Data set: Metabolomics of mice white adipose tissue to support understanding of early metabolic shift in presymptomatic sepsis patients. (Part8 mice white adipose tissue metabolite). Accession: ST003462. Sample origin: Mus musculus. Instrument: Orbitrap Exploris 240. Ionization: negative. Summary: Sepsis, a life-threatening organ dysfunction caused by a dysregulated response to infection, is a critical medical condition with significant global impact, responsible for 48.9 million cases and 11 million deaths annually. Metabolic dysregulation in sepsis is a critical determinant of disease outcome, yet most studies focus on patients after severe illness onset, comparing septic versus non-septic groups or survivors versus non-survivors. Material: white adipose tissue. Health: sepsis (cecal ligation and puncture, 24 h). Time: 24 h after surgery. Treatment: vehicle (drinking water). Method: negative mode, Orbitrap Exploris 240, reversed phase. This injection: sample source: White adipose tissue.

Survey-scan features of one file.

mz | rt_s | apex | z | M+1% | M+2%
135.902 | 4 | 1.6e6 | - | - | -
211.918 | 4 | 7.0e5 | - | - | -
177.957 | 4 | 6.1e5 | - | - | -
231.932 | 7 | 6.6e5 | - | - | -
187.942 | 7 | 5.0e5 | - | - | -
146.939 | 8 | 2.0e6 | 1 | 2 | 1
190.928 | 8 | 1.3e6 | - | - | -
102.949 | 8 | 6.6e5 | - | - | -
134.865 | 16 | 1.9e6 | - | - | -
132.868 | 16 | 1.9e6 | - | - | -
155.874 | 16 | 8.0e5 | - | - | -
157.872 | 16 | 5.4e5 | - | - | -
136.863 | 17 | 5.8e5 | - | - | -
132.868 | 20 | 1.5e6 | - | - | -
135.902 | 22 | 1.7e6 | - | - | -
127.870 | 22 | 7.8e5 | - | - | -
137.899 | 30 | 5.7e5 | - | - | -
125.873 | 37 | 1.4e6 | - | - | -
127.870 | 38 | 1.0e6 | - | - | -
127.870 | 45 | 9.3e5 | - | - | -
205.840 | 45 | 5.4e5 | - | - | -
137.899 | 48 | 6.0e5 | - | - | -
215.868 | 53 | 1.9e6 | - | - | -
217.866 | 53 | 1.2e6 | 1 | 2 | 1
207.837 | 53 | 5.5e5 | - | - | -
135.902 | 54 | 2.1e6 | 1 | 1 | 33
225.897 | 55 | 2.4e6 | - | - | -
227.894 | 55 | 7.8e5 | - | - | -
197.902 | 55 | 6.6e5 | - | - | -
157.872 | 55 | 4.9e5 | - | - | -
178.978 | 55 | 5.0e6 | 1 | 3 | 14
206.973 | 55 | 3.9e6 | 1 | 5 | -
235.926 | 55 | 3.5e6 | 1 | 5 | 2
145.931 | 55 | 3.0e6 | 1 | 3 | -
198.936 | 55 | 1.6e6 | - | - | -
207.931 | 55 | 1.2e6 | 1 | 3 | 5
134.865 | 55 | 9.5e5 | - | - | -
155.874 | 55 | 7.7e5 | - | - | -
134.988 | 55 | 5.1e5 | - | - | -
102.949 | 55 | 4.5e5 | - | - | -
135.902 | 57 | 2.0e6 | - | - | -
125.873 | 57 | 1.0e6 | - | - | -
137.899 | 59 | 6.2e5 | - | - | -
174.956 | 61 | 1.0e7 | 1 | 3 | 1
158.978 | 61 | 4.7e6 | 1 | 12 | 14
146.961 | 61 | 2.2e6 | 1 | 2 | -
130.984 | 61 | 2.0e6 | 1 | 2 | 15
272.959 | 61 | 1.9e6 | 1 | 30 | 26
288.937 | 61 | 1.8e6 | 1 | 15 | 14
114.989 | 61 | 6.4e5 | - | - | -
304.871 | 61 | 4.7e5 | 1 | 18 | 55
402.917 | 61 | 4.2e5 | 1 | 35 | 32
155.874 | 64 | 1.2e6 | - | - | -
157.872 | 64 | 8.3e5 | - | - | -
178.880 | 65 | 5.1e5 | - | - | -
112.986 | 65 | 1.9e7 | 1 | 2 | -
128.960 | 65 | 3.9e6 | 1 | 2 | 7
248.960 | 65 | 3.2e6 | - | - | -
164.957 | 65 | 3.0e6 | - | - | -
264.934 | 65 | 2.8e6 | - | - | -
270.900 | 65 | 2.2e6 | - | - | -
180.973 | 65 | 2.0e6 | 1 | 3 | -
332.922 | 65 | 1.6e6 | - | - | -
280.908 | 65 | 1.3e6 | - | - | -
348.896 | 65 | 1.2e6 | - | - | -
254.926 | 65 | 1.2e6 | - | - | -
338.888 | 65 | 1.1e6 | - | - | -
316.948 | 65 | 1.1e6 | - | - | -
180.931 | 65 | 9.5e5 | - | - | -
196.947 | 65 | 8.8e5 | - | - | -
213.086 | 65 | 8.0e5 | - | - | -
322.914 | 65 | 5.5e5 | - | - | -
96.970 | 66 | 1.1e7 | - | - | -
102.957 | 67 | 1.3e6 | - | - | -
140.012 | 67 | 1.2e6 | - | - | -
94.925 | 67 | 1.2e6 | - | - | -
132.868 | 67 | 9.6e5 | - | - | -
273.038 | 67 | 8.3e5 | - | - | -
154.928 | 67 | 7.2e5 | - | - | -
92.928 | 67 | 1.8e6 | - | - | -
259.022 | 67 | 1.5e6 | 1 | 10 | -
171.006 | 67 | 1.2e6 | - | - | -
158.847 | 67 | 1.1e6 | - | - | -
108.902 | 67 | 7.4e5 | - | - | -
197.808 | 68 | 7.9e7 | 1 | 2 | 46
195.811 | 68 | 6.5e7 | 1 | 2 | -
160.842 | 68 | 1.7e7 | 1 | 2 | 99
201.802 | 68 | 7.7e6 | - | - | -
164.836 | 68 | 5.5e6 | 1 | 2 | 9
193.816 | 68 | 4.0e6 | - | - | -
225.062 | 68 | 2.6e6 | 1 | 10 | -
202.079 | 68 | 2.1e6 | 1 | 16 | -
179.056 | 68 | 8.5e5 | 1 | 10 | -
136.863 | 68 | 7.2e5 | - | - | -
203.799 | 68 | 6.2e5 | - | - | -
181.966 | 68 | 5.7e5 | - | - | -
163.847 | 68 | 5.5e5 | - | - | -
124.007 | 69 | 1.8e7 | 1 | 2 | 5
132.030 | 69 | 4.0e6 | - | - | -
78.959 | 69 | 2.4e6 | - | - | -
